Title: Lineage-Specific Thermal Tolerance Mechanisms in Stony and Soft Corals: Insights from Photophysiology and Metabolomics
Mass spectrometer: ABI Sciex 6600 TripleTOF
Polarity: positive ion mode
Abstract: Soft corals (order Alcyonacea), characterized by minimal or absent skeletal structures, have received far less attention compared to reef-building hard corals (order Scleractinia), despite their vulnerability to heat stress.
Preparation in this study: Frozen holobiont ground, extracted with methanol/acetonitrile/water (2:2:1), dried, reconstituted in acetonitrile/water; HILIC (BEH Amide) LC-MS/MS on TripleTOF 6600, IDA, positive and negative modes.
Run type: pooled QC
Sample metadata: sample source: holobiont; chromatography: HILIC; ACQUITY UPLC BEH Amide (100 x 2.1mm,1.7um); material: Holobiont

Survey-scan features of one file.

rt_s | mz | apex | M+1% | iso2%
371 | 798.820 | 7.0e6 | 10 | -
371 | 822.783 | 7.0e6 | 23 | -
371 | 832.901 | 6.8e6 | 19 | -
371 | 780.770 | 6.7e6 | 52 | 31
371 | 848.721 | 6.5e6 | 14 | -
371 | 646.795 | 6.4e6 | - | -
371 | 756.809 | 6.4e6 | 28 | -
371 | 666.791 | 6.1e6 | 37 | -
371 | 702.975 | 6.1e6 | - | -
371 | 790.890 | 5.7e6 | 20 | -
371 | 856.861 | 5.3e6 | - | -
371 | 890.704 | 5.2e6 | - | -
371 | 753.747 | 5.2e6 | - | -
371 | 687.796 | 5.1e6 | - | -
371 | 719.773 | 4.8e6 | 65 | -
371 | 808.939 | 4.6e6 | - | -
371 | 499.829 | 4.4e6 | - | -
371 | 597.011 | 4.2e6 | 22 | -
371 | 707.792 | 4.2e6 | - | -
371 | 606.295 | 4.1e6 | 41 | -
371 | 519.825 | 4.0e6 | - | -
371 | 660.965 | 3.8e6 | - | -
371 | 901.703 | 3.7e6 | - | -
371 | 886.733 | 3.7e6 | - | -
371 | 814.850 | 3.7e6 | - | -
371 | 766.929 | 3.7e6 | - | -
371 | 728.798 | 3.6e6 | - | -
371 | 390.994 | 3.6e6 | - | -
371 | 1049.647 | 3.6e6 | - | -
371 | 254.983 | 3.6e6 | - | -
371 | 928.745 | 3.6e6 | - | -
371 | 541.819 | 3.6e6 | - | -
371 | 904.784 | 3.5e6 | - | -
371 | 846.743 | 3.4e6 | - | -
371 | 784.978 | 3.3e6 | - | -
371 | 864.751 | 3.3e6 | - | -
371 | 752.758 | 3.3e6 | - | -
371 | 472.997 | 3.2e6 | - | -
371 | 760.775 | 3.2e6 | - | -
371 | 466.843 | 3.1e6 | - | -
